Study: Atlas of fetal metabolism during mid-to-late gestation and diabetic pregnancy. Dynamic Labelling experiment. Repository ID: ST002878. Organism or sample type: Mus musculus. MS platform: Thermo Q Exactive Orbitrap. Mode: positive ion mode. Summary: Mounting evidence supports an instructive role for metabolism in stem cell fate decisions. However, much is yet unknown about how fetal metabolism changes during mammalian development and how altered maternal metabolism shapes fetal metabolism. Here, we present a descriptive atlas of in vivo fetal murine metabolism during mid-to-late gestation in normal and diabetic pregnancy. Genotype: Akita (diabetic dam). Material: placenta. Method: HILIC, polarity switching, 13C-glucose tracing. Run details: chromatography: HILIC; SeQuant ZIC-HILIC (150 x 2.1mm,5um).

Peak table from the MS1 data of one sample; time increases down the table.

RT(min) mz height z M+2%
16.34 191.1636 2.7e3 - -
16.39 193.0943 6.6e4 - -
16.39 100.1123 3.5e4 - -
16.39 83.0859 5.6e3 - -
16.39 354.9170 3.2e3 - -
16.45 391.9590 4.3e3 - -
16.45 165.0906 3.5e3 - -
16.45 275.9225 2.8e3 - -
16.45 206.0664 2.5e3 - -
16.50 439.8391 4.5e3 - -
16.50 154.1222 2.8e3 - -
16.56 152.0702 3.2e3 - -
16.56 478.8744 3.1e3 - -
16.61 212.1637 3.2e3 - -
16.61 186.1121 2.7e3 - -
16.67 112.1089 5.9e3 - -
16.67 652.8388 4.4e3 - -
16.67 140.0700 4.0e3 - -
16.67 148.0601 2.7e3 - -
16.67 156.0417 2.7e3 - -
16.83 255.0966 9.8e3 - -
16.83 81.0451 2.5e3 - -
16.89 136.1046 3.4e3 - -
16.89 366.8718 3.4e3 - -
16.89 108.0445 3.1e3 - -
16.89 198.1232 2.7e3 - -
16.94 368.8938 3.8e3 - -
16.94 271.2257 3.7e3 - -
16.94 663.9647 3.4e3 - -
16.94 194.1366 3.0e3 - -
16.94 177.1270 3.0e3 - -
16.94 294.9310 2.8e3 - -
16.94 149.1321 2.7e3 - -
16.94 264.1584 2.6e3 - -
17.00 212.1081 1.0e4 - -
17.00 418.8915 3.1e3 - -
17.00 294.9173 3.0e3 - -
17.00 137.0594 2.9e3 - -
17.00 172.1692 2.6e3 - -
17.00 176.0915 2.6e3 - -
17.05 140.0815 3.0e3 - -
17.05 461.8984 2.9e3 - -
17.11 212.1268 3.8e3 - -
17.11 102.1279 3.0e3 - -
17.16 154.1223 3.5e3 - -
17.16 168.1015 2.9e3 - -
17.16 298.9220 2.7e3 - -
17.16 123.0916 2.6e3 - -
17.22 234.0888 3.8e3 - -
17.22 223.1684 3.3e3 - -
17.22 187.1072 3.2e3 - -
17.22 96.0640 3.0e3 - -
17.27 137.0246 3.9e3 - -
17.27 152.1066 3.4e3 - -
17.27 202.1068 2.8e3 - -
17.27 130.1225 2.7e3 - -
17.32 146.1172 3.7e3 - -
17.32 149.0958 3.6e3 - -
17.32 213.1842 3.3e3 - -
17.32 199.0959 3.3e3 - -
17.32 258.1093 2.8e3 - -
17.38 634.8288 4.3e3 - -
17.38 440.8364 2.7e3 - -
17.44 133.0970 3.0e3 - -
17.44 354.2089 3.0e3 - -
17.44 212.0619 2.9e3 - -
17.49 275.9226 3.1e3 - -
17.54 167.1426 2.8e3 - -
17.60 102.0132 7.0e4 - -
17.60 376.8988 7.4e3 - -
17.60 376.9359 3.8e3 - -
17.60 676.7968 3.2e3 - -
17.65 691.7912 3.8e3 - -
17.71 212.0800 1.1e4 - -
17.71 594.8057 2.6e3 - -
17.77 227.1999 3.9e3 - -
17.77 253.1789 3.8e3 - -
17.77 213.1227 3.4e3 - -
17.77 110.1046 2.9e3 - -
17.82 212.0847 2.7e4 - -
17.82 478.8745 3.4e3 - -
17.82 454.8132 3.2e3 - -
17.82 186.1485 2.7e3 - -
17.82 101.0792 2.7e3 - -
17.87 161.0497 5.8e3 - -
17.87 199.0959 3.7e3 - -
17.87 175.0001 3.7e3 - -
17.93 268.1030 3.4e3 - -
17.93 259.9636 2.5e3 - -
17.99 556.8520 7.4e3 - -
17.99 353.9328 3.4e3 - -
17.99 85.0764 3.0e3 - -
17.99 200.1277 2.8e3 - -
18.04 136.0213 4.7e4 - -
18.04 252.1433 2.8e3 - -
18.09 103.0867 3.6e3 - -
18.09 200.9501 3.2e3 - -
18.09 81.0451 2.8e3 - -
18.09 129.1272 2.7e3 - -
18.09 249.1842 2.6e3 - -
